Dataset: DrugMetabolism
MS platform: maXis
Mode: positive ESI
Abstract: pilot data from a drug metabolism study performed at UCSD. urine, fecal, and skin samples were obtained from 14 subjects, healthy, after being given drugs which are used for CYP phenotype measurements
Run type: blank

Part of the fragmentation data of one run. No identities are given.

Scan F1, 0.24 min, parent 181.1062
strong (>30%): 97.9679 113.9610 134.0242 141.9564 145.0156 162.9321
medium (5-30%): 159.9696

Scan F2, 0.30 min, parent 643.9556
strong (>30%): 274.9390 384.8459 392.9066 402.8709 412.9019 541.8918 563.1127 579.8511 583.9304
medium (5-30%): 504.8841 543.7967 582.8503 629.1994

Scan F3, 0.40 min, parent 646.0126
strong (>30%): 644.0129
medium (5-30%): 646.0118
weak (<5%): 294.9310 543.8273 563.7632 644.0761

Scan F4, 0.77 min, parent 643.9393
strong (>30%): 243.9373 350.9830 358.9672 384.9389 410.9674 520.9853 538.9020 563.1825 634.8080

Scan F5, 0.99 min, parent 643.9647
strong (>30%): 158.9627 293.1831 331.8505 359.2487 496.8224 574.8057 616.9117 641.0274
medium (5-30%): 462.8557

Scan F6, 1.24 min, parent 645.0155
strong (>30%): 452.3632 645.0175
medium (5-30%): 80.9489 358.9023 392.8586 446.9483 508.7864 518.9132 536.9894 574.7830

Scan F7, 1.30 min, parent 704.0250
strong (>30%): 644.0124
medium (5-30%): 314.0375 643.9273 645.0144 646.0200
weak (<5%): 258.8537 394.9779 550.9278 554.8762 580.2158 622.0065 634.8387 645.8251 660.0176

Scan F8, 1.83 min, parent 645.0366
strong (>30%): 186.9145 191.9059 226.9503 320.9274 405.7000 421.8957 438.8880 473.9856 484.9039 495.6625 512.8090 556.7616 597.6516
medium (5-30%): 510.7875

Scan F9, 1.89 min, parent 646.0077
strong (>30%): 644.0097
medium (5-30%): 409.0510 432.7639 506.9816 573.9686
weak (<5%): 471.1377 472.7847 486.9583 643.9122

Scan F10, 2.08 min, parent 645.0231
strong (>30%): 226.9513 407.2386 504.3392 645.0135
medium (5-30%): 200.8964 303.9484 337.0930 409.1396 498.7807 532.8990 553.8304 568.7250

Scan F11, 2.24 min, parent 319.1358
strong (>30%): 319.1373
medium (5-30%): 82.9455 124.0838 160.9598 238.8755 260.0182 261.1273 300.0735

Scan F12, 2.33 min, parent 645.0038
strong (>30%): 276.9165 310.9999 433.8786 439.7947 480.8578 496.9232 500.7437 502.9072 577.8013 607.8970 634.8890

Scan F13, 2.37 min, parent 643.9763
strong (>30%): 135.0011 294.8940 360.8620 447.8291 474.9251 478.8882 506.8382 509.1786
medium (5-30%): 227.0218

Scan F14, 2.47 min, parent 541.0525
strong (>30%): 271.0307
medium (5-30%): 156.0096 157.0128 272.0345 273.0267
weak (<5%): 376.3510

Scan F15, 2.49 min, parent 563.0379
strong (>30%): 293.0115
medium (5-30%): 156.0087 294.0122 295.0070 311.0189 511.4818
weak (<5%): 271.0305 291.1976 323.2222 422.9669 480.9464 482.9628 486.7949 486.9645 502.9586 504.8606 524.9186

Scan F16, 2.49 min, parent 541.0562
strong (>30%): 156.0094 271.0327 273.0270
medium (5-30%): 155.9507 174.9207 270.9686 271.1109 272.0461 344.9780 358.9611 373.9965 392.9568 404.9469 416.9348 425.9004 430.9639 480.9288 494.9337 498.8631 539.3526

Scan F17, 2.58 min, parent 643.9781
strong (>30%): 226.9544 260.8573 279.1483 324.9009 401.1758 414.8673 424.9143 442.2329 460.8673 494.8174 508.8970 513.7870 520.7623 520.8584 522.7774 524.8787 529.5974 552.8430 560.9396 570.8605 576.9365 580.7946 603.0191 606.2089

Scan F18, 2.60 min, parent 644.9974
strong (>30%): 218.9186 331.0334 339.1917 365.1362 430.8882 438.8276 479.8600 479.8975 482.8918 485.9234 499.9792 526.8794 527.8256 566.8354 575.4539 607.9178 645.0051
medium (5-30%): 292.8971 634.7267

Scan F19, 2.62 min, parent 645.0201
strong (>30%): 80.9491 135.0000 143.0584 209.1272 226.9429 356.8427 380.9617 382.7267 386.9073 422.8100 432.8408 464.7111 482.9140 498.8042 529.9752 567.8599 583.1334 625.6298

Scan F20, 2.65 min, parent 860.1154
strong (>30%): 239.0875
medium (5-30%): 240.0876 241.0936 466.0031 481.8877 644.0044 645.0179 652.4968 662.8200 722.8188 748.7101 752.8418 754.6979 795.4565 801.8251 818.8419
weak (<5%): 314.9769 315.0012 596.2909 664.3113 741.6058 767.4496 770.6000 799.3158 838.8059

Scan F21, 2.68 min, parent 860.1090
strong (>30%): 239.0885
medium (5-30%): 134.9979 158.9654 238.9754 240.0944 402.8869 622.0512 644.0328 663.7648 745.9043 770.5190
weak (<5%): 84.0282 218.9221 219.9796 226.9484 308.8323 360.9386 376.7959 454.8409 480.1003 490.9788 604.8849 630.8582 711.3500 719.8280 726.8537 774.9865 821.6582

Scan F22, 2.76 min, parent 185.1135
strong (>30%): 185.1151
medium (5-30%): 124.1207 142.9133 161.9446 163.0874 163.1128

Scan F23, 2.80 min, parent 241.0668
strong (>30%): 241.0677
medium (5-30%): 134.0893 160.0676 181.0462 222.1224
weak (<5%): 182.0498

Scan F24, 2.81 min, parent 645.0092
strong (>30%): 521.7099 645.0107
medium (5-30%): 399.1531 459.2373 465.9376 472.8037 542.7668 565.1819 590.7946

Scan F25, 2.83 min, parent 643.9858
strong (>30%): 83.0200 136.0752 179.0784 229.0688 322.8710 333.0042 334.8416 354.8485 387.0144 399.8715 448.9297 457.1250 468.8845 476.2475 482.8207 491.8074 494.8403 498.9162 515.9404 560.8300 598.9341 602.0162 604.9936

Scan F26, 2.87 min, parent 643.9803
strong (>30%): 350.8833 467.8816 516.2897 534.8087 543.2498 546.8055 588.7318 594.9354 599.8796 600.8887 641.2783

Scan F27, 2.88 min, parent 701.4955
strong (>30%): 644.0108
medium (5-30%): 135.0009 181.0452 296.9645 353.0139 372.9484 418.8976 564.7760 577.9452 645.0380 701.4929
weak (<5%): 530.8063 531.7346 536.7652 654.8963 656.8192 695.7960 698.3405

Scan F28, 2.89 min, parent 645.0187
strong (>30%): 83.0217 216.8872 236.1219 356.9789 370.8169 384.8323 448.1828 465.8615 503.2393 508.8267 514.9031 586.3989 645.0190
medium (5-30%): 452.8356 540.9999

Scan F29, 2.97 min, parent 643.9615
strong (>30%): 189.0451 317.1002 324.9713 419.2053 451.9195 468.8238 480.9089 482.8743 485.9059 490.8142 502.9796 512.7757 514.8007 526.9820 533.9900 539.1948 548.9062 550.8281 580.9730 602.0285

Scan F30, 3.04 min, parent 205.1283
strong (>30%): 205.1299
medium (5-30%): 162.9986 178.1217
weak (<5%): 84.9611 121.0056 128.9845 158.0154
